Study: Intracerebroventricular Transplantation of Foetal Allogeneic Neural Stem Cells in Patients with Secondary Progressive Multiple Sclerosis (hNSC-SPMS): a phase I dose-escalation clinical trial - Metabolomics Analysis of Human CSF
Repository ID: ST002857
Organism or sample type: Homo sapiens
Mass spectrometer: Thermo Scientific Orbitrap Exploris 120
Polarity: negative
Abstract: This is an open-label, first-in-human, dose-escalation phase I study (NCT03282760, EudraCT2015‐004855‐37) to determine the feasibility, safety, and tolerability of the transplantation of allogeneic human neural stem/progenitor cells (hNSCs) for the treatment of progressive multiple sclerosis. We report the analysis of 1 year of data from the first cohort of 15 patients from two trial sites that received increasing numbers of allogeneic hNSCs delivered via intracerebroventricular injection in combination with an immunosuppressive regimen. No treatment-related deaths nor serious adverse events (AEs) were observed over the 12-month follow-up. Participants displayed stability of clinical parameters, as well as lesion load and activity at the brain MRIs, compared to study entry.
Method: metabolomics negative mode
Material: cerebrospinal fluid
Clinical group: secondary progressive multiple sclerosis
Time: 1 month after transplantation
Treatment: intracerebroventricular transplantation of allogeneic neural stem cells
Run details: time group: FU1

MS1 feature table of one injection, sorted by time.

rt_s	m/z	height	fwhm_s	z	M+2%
3	84.9907	9.1e4	1	-	-
6	91.0221	6.4e4	1	-	-
8	162.8935	1.2e5	5	-	-
11	84.9907	1.1e5	30	-	-
13	162.8935	1.1e5	3	-	-
15	162.8935	1.1e5	6	-	-
16	96.9697	1.1e5	29	-	-
17	126.9051	1.2e5	7	-	-
18	121.0296	6.6e4	13	-	-
20	124.0404	7.1e4	6	-	-
20	126.9051	1.3e5	16	-	-
21	98.0248	1.5e5	8	-	-
21	162.8934	1.0e5	2	-	-
23	102.9569	7.8e4	19	-	-
33	87.0088	1.4e5	2	-	-
33	432.1261	1.1e5	3	-	-
33	216.8537	8.2e4	1	-	-
33	303.0834	5.6e5	5	-	-
33	260.0776	2.7e5	5	1	-
33	213.0016	2.1e5	1	-	-
33	85.0295	1.6e5	2	-	-
33	521.6429	8.1e4	3	-	-
33	91.0220	7.1e4	2	-	-
34	116.9492	2.4e5	1	-	-
34	289.0678	1.5e5	4	-	-
34	271.0572	7.0e4	3	-	-
34	421.0558	7.0e4	3	-	-
34	310.9534	3.7e5	3	-	-
34	328.9426	3.3e5	3	-	-
34	314.9269	3.1e5	3	-	-
34	234.9758	2.1e5	3	-	-
34	160.9390	2.0e5	3	-	-
34	330.9380	1.4e5	3	-	-
34	316.9223	1.4e5	2	-	-
34	288.9502	1.3e5	2	-	-
34	215.5593	1.2e5	4	2	-
34	257.9304	1.2e5	2	-	-
34	248.4389	9.6e4	2	-	-
34	236.9713	9.4e4	2	-	-
34	121.0295	9.4e4	5	-	-
34	390.9130	9.0e4	2	-	-
34	162.9345	8.0e4	2	-	-
34	518.8634	7.5e4	3	-	-
34	494.8861	3.4e5	2	1	77
34	213.0016	2.7e5	1	-	-
34	366.8886	2.1e5	3	-	-
34	158.9598	2.0e5	3	-	-
34	460.9484	1.9e5	3	-	-
34	285.0729	1.7e5	6	-	-
34	296.9380	1.7e5	2	-	-
34	115.0401	1.3e5	23	-	-
34	302.0518	1.2e5	5	-	-
34	247.4413	1.2e5	2	-	-
34	242.0670	1.1e5	4	-	-
34	130.9649	1.1e5	2	-	-
34	118.9446	1.0e5	3	-	-
34	124.0404	8.8e4	13	-	-
34	498.8781	8.6e4	2	-	-
34	400.8265	8.5e4	2	-	-
34	237.9341	8.1e4	2	-	-
34	556.9027	7.6e4	1	-	-
34	188.9340	7.0e4	2	-	-
34	290.9451	6.0e5	2	1	-
34	87.0087	4.7e5	2	-	-
34	440.9620	4.3e5	3	1	14
34	240.8958	1.9e5	2	-	-
34	203.9474	1.3e5	3	-	-
34	289.9909	1.2e5	2	-	-
34	362.8802	1.1e5	2	-	-
34	404.9285	9.2e4	3	-	-
34	115.0513	8.9e4	21	-	-
34	220.9601	8.9e4	3	-	-
34	554.9073	8.1e4	2	-	-
34	516.8680	7.5e4	2	-	-
34	345.9045	7.4e4	2	-	-
34	100.9337	7.3e4	2	-	-
34	132.9442	6.3e4	2	-	-
35	344.9067	1.4e6	3	1	43
35	247.9371	7.2e5	2	1	14
35	435.0450	4.8e5	4	1	-
35	401.0507	1.3e5	2	-	-
35	88.9543	1.2e5	2	-	-
35	592.8535	1.1e5	3	-	-
35	294.9935	1.1e5	4	-	-
35	258.9281	9.2e4	2	-	-
35	252.9320	7.5e4	2	-	-
35	244.9979	7.1e4	3	-	-
35	686.9130	6.4e4	3	-	-
35	184.9548	7.8e5	2	1	-
35	307.9584	4.5e5	3	-	-
35	203.0822	3.3e5	2	-	-
35	258.9946	1.3e5	3	-	-
35	312.9533	1.3e5	3	-	-
35	279.9371	1.3e5	4	-	-
35	206.9426	1.1e5	3	-	-
35	594.8488	9.3e4	3	-	-
35	242.8913	8.5e4	2	-	-
35	230.9824	7.3e4	1	-	-
35	180.9125	7.3e4	2	-	-
35	402.8219	7.0e4	2	-	-
35	438.9664	1.2e6	3	1	4
35	274.9722	5.2e5	3	-	-
35	310.9691	4.2e5	3	-	-
35	213.0017	2.9e5	1	-	-
35	273.0102	2.8e5	3	1	-
35	196.8853	2.3e5	2	-	-
35	250.9324	2.2e5	3	-	-
35	405.0286	2.1e5	3	-	-
35	481.6595	1.9e5	5	-	-
35	98.0248	1.7e5	10	-	-
35	630.9935	1.1e5	2	-	-
35	368.8841	1.1e5	3	-	-
35	348.8996	1.0e5	2	-	-
35	254.9493	9.3e4	2	-	-
35	185.9549	9.0e4	2	-	-
35	168.9111	7.9e4	2	-	-
35	240.9336	7.0e4	2	-	-
35	688.9084	6.5e4	2	-	-
35	160.9552	6.3e4	3	-	-
35	98.9559	5.5e5	4	-	-
35	442.8742	4.0e5	2	-	-
35	536.9338	3.4e5	3	-	-
35	326.9341	2.3e5	3	-	-
35	293.9428	2.1e5	3	-	-
35	444.8697	2.0e5	3	-	-
35	168.9993	1.9e5	4	-	-
35	538.9289	1.5e5	3	-	-
35	476.9134	1.5e5	3	-	-
35	425.0032	1.3e5	2	-	-
35	558.9157	1.2e5	2	-	-
35	304.9411	9.6e4	2	-	-
35	462.9437	7.7e4	3	-	-
35	461.1463	6.5e4	2	-	-
36	406.9924	3.0e5	2	1	-
36	420.9938	2.3e5	3	-	-
36	98.9644	1.2e5	4	-	-
36	348.8146	1.1e5	1	-	-
36	248.9784	3.1e5	2	-	-
36	304.8982	2.0e5	1	-	-
36	196.9231	1.6e5	3	-	-
36	250.9756	1.2e5	3	-	-
36	518.9611	1.2e5	2	-	-
36	464.8563	1.1e5	3	-	-
36	134.0473	1.0e5	17	-	-
36	136.8917	8.5e5	2	-	-
36	286.9088	8.3e5	3	-	-
36	178.9051	7.3e5	4	-	-
36	254.9816	6.3e5	4	-	-
36	237.0074	5.4e5	5	-	-
36	216.9094	4.3e5	3	-	-
36	135.8948	3.3e5	2	-	-
36	266.9404	2.5e5	2	-	-
36	210.0286	2.2e5	5	-	-
36	217.0162	2.0e5	2	-	-
36	599.1942	1.5e5	4	-	-
36	97.9595	1.3e5	3	-	-
36	286.8240	1.2e5	1	-	-
36	137.8919	1.1e5	2	-	-
36	306.8946	1.1e5	2	-	-
36	405.0161	9.0e4	3	-	-
36	168.9143	8.2e4	1	-	-
37	85.0294	7.6e5	4	-	-
37	188.8565	7.4e5	2	-	-
37	264.9433	4.8e5	2	-	-
37	133.0143	3.5e5	2	-	-
37	264.9056	3.2e5	3	-	-
37	71.0138	2.4e5	1	-	-
37	132.9002	1.5e5	3	-	-
37	302.0993	1.3e5	3	-	-
37	182.8977	1.3e5	3	-	-
37	354.8760	1.2e5	2	-	-
37	268.8511	1.2e5	2	-	-
37	261.0728	1.1e5	1	-	-
37	283.9140	3.4e5	2	-	-
37	206.8605	3.4e5	2	-	-
37	130.9986	3.1e5	3	-	-
37	180.9004	2.9e5	3	-	-
37	208.8574	2.5e5	3	-	-
37	174.0409	2.3e5	2	-	-
37	266.9018	1.6e5	3	-	-
37	259.0225	1.4e5	4	-	-
37	192.8488	1.2e5	1	-	-
37	145.0143	2.8e5	4	-	-
37	199.8050	2.2e5	3	-	-
37	170.8837	2.0e5	1	-	-
37	88.9880	1.8e5	3	-	-
37	66.0098	1.2e5	2	-	-
37	294.7085	1.0e5	2	-	-
37	289.1154	9.9e4	3	-	-
37	448.7623	8.4e4	2	-	-
37	500.0898	7.9e4	2	-	-
37	83.0139	7.9e4	2	-	-
37	85.0294	8.4e5	3	-	-
37	154.9188	4.0e5	3	-	-
37	208.9858	3.2e5	2	-	-
37	120.0316	2.5e5	37	-	-
37	558.1675	2.1e5	3	1	-
37	132.0303	1.6e5	3	-	-
37	72.9928	1.5e5	1	-	-
37	156.9158	1.5e5	2	-	-
37	142.9986	1.4e5	2	-	-
37	154.9062	8.0e4	2	-	-
37	268.8982	7.6e4	2	-	-
38	197.8079	5.6e5	3	-	-
38	195.8109	3.9e5	2	-	-
38	202.0722	3.3e5	3	-	-
38	248.0235	2.4e5	3	-	-
38	189.0041	2.1e5	3	-	-
38	154.9986	1.7e5	3	-	-
38	242.9913	1.7e5	2	-	-
38	231.0986	1.7e5	3	-	-
38	285.9112	1.2e5	3	-	-
38	146.0459	1.2e5	2	-	-
38	153.8686	1.2e5	3	-	-
38	204.0336	1.1e5	3	-	-
38	482.1613	1.0e5	5	-	-
38	264.9519	8.9e4	4	-	-
38	147.0299	8.3e5	3	-	-
38	171.0064	7.8e5	3	-	-
38	75.0088	6.1e5	3	-	-
38	205.0353	4.8e5	3	-	-
38	96.9697	3.9e5	4	-	-
38	267.0723	3.5e5	2	-	-
38	571.1115	3.4e5	3	1	-
38	180.9021	2.5e5	3	-	-
38	220.9157	2.1e5	3	-	-
38	188.0564	2.1e5	3	-	-
38	836.6746	1.9e5	1	-	-
38	117.0194	1.7e5	5	-	-
38	259.0129	1.6e5	2	-	-
38	288.7783	1.6e5	2	-	-
38	355.0881	1.5e5	2	-	-
38	179.9030	1.3e5	3	-	-
38	307.1147	1.2e5	1	-	-
38	311.0618	9.2e4	2	-	-
38	696.6633	9.2e4	2	-	-
38	396.1146	8.7e4	3	-	-
38	274.1045	1.3e6	2	-	-
38	197.0222	3.5e5	3	-	-
38	211.0014	3.5e5	3	-	-
38	209.0302	2.4e5	3	-	-
38	333.0594	2.4e5	3	-	-
38	241.0119	2.2e5	2	-	-
38	695.3330	2.0e5	2	-	-
38	498.0931	2.0e5	3	-	-
38	225.0615	1.8e5	2	-	-
38	695.9990	1.8e5	1	-	-
38	171.0412	1.6e5	1	-	-
38	174.0170	1.6e5	2	-	-
38	78.9591	1.4e5	4	-	-
38	98.9669	1.3e5	3	-	-
38	178.0324	1.3e5	1	-	-
38	254.0783	1.1e5	2	-	-
38	177.0406	9.0e4	3	-	-
38	80.9749	6.4e5	4	-	-
38	226.9964	5.0e5	4	-	-
38	70.9461	4.8e5	2	-	-
38	140.9759	4.4e5	2	-	-
38	840.0028	3.3e5	1	-	-
38	193.0352	3.1e5	2	-	-
38	82.9719	3.1e5	3	-	-
38	193.9789	2.9e5	2	-	-
38	87.9726	2.8e5	2	-	-
38	197.9732	2.0e5	1	-	-
38	839.3380	1.7e5	2	-	-
38	89.9697	1.6e5	2	-	-
38	99.0088	1.6e5	2	-	-
38	228.9935	1.6e5	2	-	-
38	236.0676	1.2e5	1	-	-
38	423.0739	1.2e5	3	-	-
38	230.0670	1.0e5	4	-	-
39	105.0193	9.0e5	3	-	-
39	148.8639	8.4e5	1	-	-
39	167.8345	5.2e5	3	-	-
39	248.9658	5.1e5	1	-	-
39	170.8294	5.0e5	2	-	-
39	142.9729	4.6e5	2	-	-
39	296.0380	4.5e5	1	-	-
39	72.9431	3.6e5	2	-	-
39	499.0898	3.4e5	4	-	-
39	170.8321	2.4e5	2	-	-
39	353.0594	2.2e5	1	-	-
39	645.1302	1.6e5	3	-	-
39	365.2463	1.3e5	3	-	-
39	185.0126	1.1e5	2	-	-
39	159.8452	4.6e5	1	-	-
39	160.8421	2.2e5	3	-	-
39	180.8596	1.6e5	2	-	-
39	182.9472	5.3e5	1	-	-
39	497.0928	5.0e5	4	-	-
40	390.7093	1.2e6	1	-	-
40	332.7508	1.1e6	1	-	-
40	282.7779	1.0e6	1	-	-
40	232.9834	5.3e5	1	-	-
40	286.7721	1.3e6	1	-	-
40	260.9791	1.0e6	1	-	-
40	78.9189	6.3e5	8	-	-
40	436.8520	4.2e5	1	-	-
40	205.0175	8.7e5	1	-	-
40	80.9169	6.6e5	5	-	-
40	124.9914	6.0e5	1	-	-
41	217.0484	1.3e6	1	-	-
41	213.0171	1.3e6	1	-	-
41	184.9599	1.3e6	1	-	-
41	189.0405	1.3e6	1	-	-
41	320.9348	1.1e6	1	-	-
41	402.9377	1.0e6	1	-	-
41	499.0399	9.6e5	1	-	-
41	336.9476	9.5e5	1	-	-
41	485.0242	8.1e5	1	-	-
41	128.0354	5.7e5	2	-	-
41	690.9939	1.1e6	1	-	-
41	662.9629	8.6e5	1	-	-
41	177.0404	8.1e5	1	-	-
41	377.0554	7.5e5	1	-	-
41	758.9817	5.6e5	1	-	-
41	744.9657	5.1e5	1	-	-
41	576.9728	4.5e5	2	-	-
41	648.9471	4.1e5	1	-	-
41	772.9976	3.9e5	1	-	-
41	118.0510	3.7e5	1	-	-
41	159.0300	3.3e5	1	-	-
41	186.0384	3.2e5	1	-	-
41	731.0330	2.9e5	1	-	-
41	262.9762	1.3e6	3	-	-
41	212.0653	1.2e6	1	-	-
41	783.0258	1.1e6	2	1	-
41	261.0591	9.0e5	1	-	-
41	769.0104	8.2e5	1	-	-
41	85.0295	7.5e5	3	-	-
41	325.1253	6.9e5	2	-	-
41	307.0648	6.7e5	1	-	-
41	391.0711	6.1e5	1	-	-
41	309.0681	6.0e5	1	-	-
41	197.0670	5.6e5	2	-	-
41	403.0833	5.6e5	1	-	-
41	865.0284	5.3e5	1	-	-
41	187.0378	5.2e5	1	-	-
41	459.0585	4.4e5	1	-	-
41	73.0295	4.2e5	2	-	-
41	541.0614	3.8e5	1	-	-
41	538.9752	3.6e5	2	-	-
41	343.0622	2.9e5	1	-	-
41	211.0823	2.6e5	2	-	-
41	170.0435	2.5e5	1	-	-
41	555.0773	2.4e5	2	-	-
41	389.0678	2.3e5	1	-	-
41	637.0802	2.1e5	1	-	-
41	88.0404	1.2e6	1	-	-
41	590.9887	1.2e6	2	-	-
41	198.0496	1.0e6	1	-	-
41	130.0622	1.0e6	1	-	-
41	797.0417	8.3e5	2	-	-
41	672.9916	8.0e5	2	-	-
41	470.9875	6.0e5	5	-	-
41	444.0590	5.4e5	1	-	-
41	649.0094	4.5e5	2	-	-
41	634.9938	4.4e5	3	-	-
41	494.9699	4.2e5	2	-	-
41	754.9949	4.1e5	2	-	-
41	306.9815	4.1e5	3	-	-
41	851.0136	3.9e5	1	-	-
41	716.9966	3.8e5	2	-	-
41	620.9783	3.4e5	2	-	-
41	121.0507	3.3e5	1	-	-
41	456.9719	3.1e5	4	-	-
41	836.9974	3.1e5	2	-	-
41	879.0445	2.9e5	2	-	-
41	374.9688	2.6e5	5	-	-
41	702.9812	2.3e5	1	-	-
41	731.0128	2.2e5	3	-	-
42	658.9760	3.9e5	3	-	-
42	199.0588	1.4e6	1	-	-
42	297.1191	7.4e5	1	-	-
42	740.9788	1.8e5	4	-	-
42	99.0088	1.3e6	1	-	-
42	154.0622	1.3e6	2	-	-
42	129.0194	1.0e6	1	-	-
42	165.0767	7.4e5	1	-	-
42	183.0275	6.7e5	1	-	-
42	245.0779	6.2e5	1	-	-
42	205.0354	6.2e5	1	-	-
42	236.0653	4.6e5	1	-	-
42	111.0088	4.1e5	1	-	-
42	614.9500	3.5e5	4	-	-
42	222.0497	3.2e5	2	-	-
42	157.0871	3.1e5	4	-	-
42	696.9533	2.1e5	4	-	-
42	240.0593	1.5e5	3	-	-
43	806.9871	6.8e5	3	1	-
43	552.9910	5.3e5	3	-	-
43	792.9721	4.4e5	3	-	-
43	888.9903	4.1e5	2	-	-
43	874.9745	4.0e5	3	-	-
43	130.9442	2.2e5	5	-	-
43	724.9843	1.2e6	2	-	-
43	456.0171	1.1e6	4	-	-
43	480.9904	9.6e5	6	-	-
43	628.9655	9.6e5	3	-	-
43	738.9998	9.0e5	3	-	-
